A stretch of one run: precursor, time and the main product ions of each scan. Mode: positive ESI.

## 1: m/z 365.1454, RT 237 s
* {105.0358, 33.7}
* {149.0623, 29.1}
* {197.0190, 25.6}
* {215.0278, 41.1}
* {251.0851, 21.6}
* {285.0728, 22.6}
* {347.1896, 18.0}
* {349.2068, 31.7}
* {363.1843, 36.5}
* {365.1501, 100.0}

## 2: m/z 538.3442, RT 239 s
* {73.0317, 15.4}
* {89.0628, 84.2}
* {102.0712, 21.0}
* {124.0854, 22.5}
* {133.0898, 100.0}
* {177.1168, 36.2}
* {325.1357, 28.8}
* {337.1148, 14.9}
* {535.3028, 25.3}
* {536.3111, 15.6}

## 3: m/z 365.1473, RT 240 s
* {105.0370, 42.7}
* {149.0636, 32.1}
* {197.0199, 32.6}
* {215.0283, 49.1}
* {264.1671, 46.0}
* {285.0771, 29.6}
* {347.1909, 22.6}
* {349.2079, 34.8}
* {363.2218, 74.2}
* {365.1486, 100.0}

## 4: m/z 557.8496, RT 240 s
* {86.0994, 13.3}
* {89.0633, 71.6}
* {133.0898, 100.0}
* {144.0805, 23.2}
* {166.0935, 20.4}
* {177.1170, 61.3}
* {198.1917, 14.7}
* {201.1282, 31.0}
* {221.1448, 19.4}
* {277.1053, 13.3}

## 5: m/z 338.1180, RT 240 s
* {105.0378, 56.4}
* {179.0017, 32.1}
* {197.0188, 80.8}
* {198.1904, 62.1}
* {215.0267, 100.0}
* {247.0931, 43.8}
* {265.1044, 54.1}
* {285.0725, 43.8}
* {336.1963, 56.9}
* {338.1191, 84.5}

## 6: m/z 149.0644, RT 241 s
* {77.0422, 20.2}
* {78.0448, 2.1}
* {95.0529, 35.3}
* {96.0563, 1.9}
* {105.0382, 100.0}
* {106.0421, 8.2}
* {149.0643, 19.4}

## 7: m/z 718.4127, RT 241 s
* {86.0997, 100.0}
* {102.0586, 20.7}
* {129.1058, 68.6}
* {132.1057, 41.1}
* {215.1459, 28.4}
* {245.1931, 83.3}
* {399.1619, 20.5}
* {533.3246, 20.9}
* {551.3342, 45.7}
* {596.3203, 20.2}

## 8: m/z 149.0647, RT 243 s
* {77.0425, 18.1}
* {78.0472, 1.3}
* {91.0589, 1.5}
* {95.0527, 38.0}
* {96.0585, 2.4}
* {105.0090, 2.0}
* {105.0382, 100.0}
* {106.0415, 7.7}
* {149.0650, 17.2}

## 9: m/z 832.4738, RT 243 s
* {86.1002, 54.3}
* {201.1301, 60.0}
* {229.1255, 100.0}
* {245.1938, 84.5}
* {358.1736, 70.2}
* {471.2603, 33.9}
* {696.3834, 31.6}
* {710.3790, 57.5}
* {710.8807, 42.7}
* {832.4735, 47.5}

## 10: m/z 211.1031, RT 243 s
* {77.0421, 6.5}
* {95.0525, 10.8}
* {105.0376, 100.0}
* {106.0408, 6.4}
* {107.0895, 1.7}
* {109.1049, 2.2}
* {123.0839, 2.1}
* {135.1227, 1.8}
* {149.0648, 54.9}
* {150.0672, 5.3}

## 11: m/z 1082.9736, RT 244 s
* {356.2058, 60.9}
* {426.2496, 81.1}
* {485.2534, 92.1}
* {572.3503, 92.5}
* {598.3411, 81.1}
* {784.9748, 100.0}
* {785.4764, 80.0}
* {839.4843, 59.4}
* {862.5109, 91.1}
* {1082.9728, 69.0}

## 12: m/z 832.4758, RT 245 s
* {86.1003, 67.2}
* {201.1295, 51.6}
* {229.1248, 100.0}
* {245.1943, 80.0}
* {358.1734, 69.9}
* {471.2682, 30.9}
* {696.3798, 31.3}
* {710.3826, 38.8}
* {710.8826, 33.7}
* {832.4771, 48.9}

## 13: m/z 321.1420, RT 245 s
* {95.0552, 6.0}
* {99.0511, 5.6}
* {105.0368, 7.0}
* {107.0894, 6.2}
* {123.0845, 7.6}
* {149.0999, 5.6}
* {197.0214, 8.4}
* {215.0314, 9.9}
* {305.1866, 9.5}
* {321.1418, 100.0}

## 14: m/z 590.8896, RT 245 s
* {86.0993, 19.2}
* {89.0638, 85.9}
* {102.0705, 13.3}
* {124.0858, 16.1}
* {133.0909, 100.0}
* {159.0968, 12.4}
* {177.1180, 34.4}
* {326.1453, 13.2}
* {337.1158, 14.5}
* {588.3347, 12.2}

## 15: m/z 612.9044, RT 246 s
* {89.0633, 53.1}
* {102.0709, 11.4}
* {124.0856, 11.3}
* {133.0906, 100.0}
* {144.0832, 8.5}
* {155.1048, 10.8}
* {166.0950, 10.1}
* {177.1177, 40.4}
* {221.1455, 11.2}
* {611.3579, 17.1}

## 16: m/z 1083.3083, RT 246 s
* {197.1349, 72.8}
* {298.1872, 60.4}
* {426.2503, 100.0}
* {485.2557, 86.6}
* {572.3560, 86.6}
* {784.9805, 83.3}
* {785.4760, 84.9}
* {839.9799, 74.6}
* {862.5068, 82.6}
* {1083.3053, 69.7}

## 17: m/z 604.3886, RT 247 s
* {86.1001, 12.3}
* {87.0473, 14.7}
* {89.0634, 96.5}
* {102.0715, 37.3}
* {124.0841, 30.2}
* {133.0910, 100.0}
* {146.1003, 13.2}
* {177.1189, 36.6}
* {365.1517, 15.5}
* {409.0642, 15.0}

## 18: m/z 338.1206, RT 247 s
* {105.0374, 81.1}
* {105.0745, 29.0}
* {149.0647, 40.2}
* {197.0172, 24.9}
* {215.0297, 100.0}
* {233.1193, 21.6}
* {267.0648, 42.7}
* {285.0805, 35.7}
* {336.1974, 50.1}
* {338.1183, 93.7}

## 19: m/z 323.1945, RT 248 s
* {99.0470, 5.7}
* {145.0692, 6.9}
* {149.0670, 5.4}
* {197.0172, 6.6}
* {215.0316, 7.9}
* {221.1260, 8.5}
* {249.1558, 12.8}
* {305.1863, 5.6}
* {321.1798, 16.9}
* {323.1937, 100.0}

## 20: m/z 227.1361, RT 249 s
* {77.0429, 15.7}
* {81.0747, 15.4}
* {91.0588, 18.5}
* {93.0741, 28.6}
* {95.0899, 26.3}
* {105.0378, 100.0}
* {107.0898, 15.8}
* {135.1210, 26.6}
* {145.1056, 30.6}
* {149.0653, 71.8}

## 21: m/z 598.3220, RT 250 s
* {86.1007, 4.6}
* {173.1333, 4.0}
* {184.0806, 100.0}
* {185.0809, 5.1}
* {285.0742, 4.6}
* {337.1190, 4.6}
* {407.0703, 6.9}
* {595.3683, 7.2}
* {596.3715, 5.7}
* {598.3235, 15.3}

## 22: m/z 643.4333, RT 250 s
* {86.1001, 32.4}
* {129.1080, 21.6}
* {133.0923, 27.4}
* {147.1176, 21.0}
* {149.0647, 29.1}
* {177.1181, 20.4}
* {260.2043, 26.7}
* {366.2166, 29.5}
* {384.2273, 30.2}
* {643.4286, 100.0}

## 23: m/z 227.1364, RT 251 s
* {79.0587, 8.2}
* {91.0594, 11.9}
* {93.0749, 9.6}
* {95.0898, 9.2}
* {105.0379, 100.0}
* {106.0411, 15.4}
* {119.0533, 19.0}
* {135.1234, 9.0}
* {149.0654, 72.3}
* {163.0844, 7.5}

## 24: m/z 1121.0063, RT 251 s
* {199.1880, 76.2}
* {227.1843, 95.3}
* {598.3447, 87.5}
* {711.4357, 65.7}
* {784.9781, 100.0}
* {785.4776, 92.3}
* {862.5178, 81.7}
* {896.0342, 72.9}
* {896.5300, 64.8}
* {1121.0079, 71.8}

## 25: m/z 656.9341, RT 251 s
* {89.0635, 29.0}
* {133.0910, 30.7}
* {177.1188, 17.6}
* {181.0557, 100.0}
* {182.0607, 9.7}
* {199.0669, 10.0}
* {221.1489, 9.8}
* {343.1146, 17.3}
* {654.3760, 20.1}
* {655.3807, 14.4}

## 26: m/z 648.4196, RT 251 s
* {89.0645, 3.5}
* {124.0849, 2.7}
* {133.0909, 8.7}
* {149.0655, 10.3}
* {177.1192, 1.7}
* {183.1562, 1.7}
* {335.1985, 2.7}
* {337.1176, 100.0}
* {337.2108, 2.5}
* {338.1205, 13.0}

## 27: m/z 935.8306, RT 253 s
* {101.0761, 25.8}
* {218.1223, 51.6}
* {226.1264, 69.6}
* {323.1833, 43.0}
* {325.1984, 28.3}
* {354.1912, 70.1}
* {414.2504, 100.0}
* {613.3652, 35.5}
* {889.5602, 53.5}
* {890.0618, 56.5}

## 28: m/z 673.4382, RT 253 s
* {86.1001, 23.7}
* {181.0567, 21.9}
* {201.1300, 82.0}
* {229.1268, 72.0}
* {245.1950, 20.7}
* {298.1509, 100.0}
* {299.1531, 24.8}
* {316.1632, 79.3}
* {411.2395, 67.5}
* {429.2515, 40.4}

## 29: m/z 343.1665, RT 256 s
* {105.0372, 100.0}
* {106.0401, 7.3}
* {123.0840, 9.5}
* {125.1010, 7.2}
* {145.0701, 14.7}
* {149.0656, 8.3}
* {155.1113, 8.7}
* {163.0810, 96.8}
* {164.0843, 10.0}
* {209.1638, 10.5}

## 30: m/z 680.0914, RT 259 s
* {129.1063, 24.5}
* {217.1416, 17.9}
* {226.1276, 18.0}
* {226.1642, 17.5}
* {335.1970, 18.6}
* {337.1171, 42.7}
* {351.2292, 20.3}
* {357.2624, 26.9}
* {365.1484, 100.0}
* {366.1528, 26.0}

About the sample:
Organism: Homo sapiens
Instrument: maXis
Preparation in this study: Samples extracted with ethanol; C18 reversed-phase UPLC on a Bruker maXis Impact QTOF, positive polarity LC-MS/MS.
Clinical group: healthy late preterm infant
Method: C18 RP-UPLC maXis Impact positive mode
Material: oral cavity swab
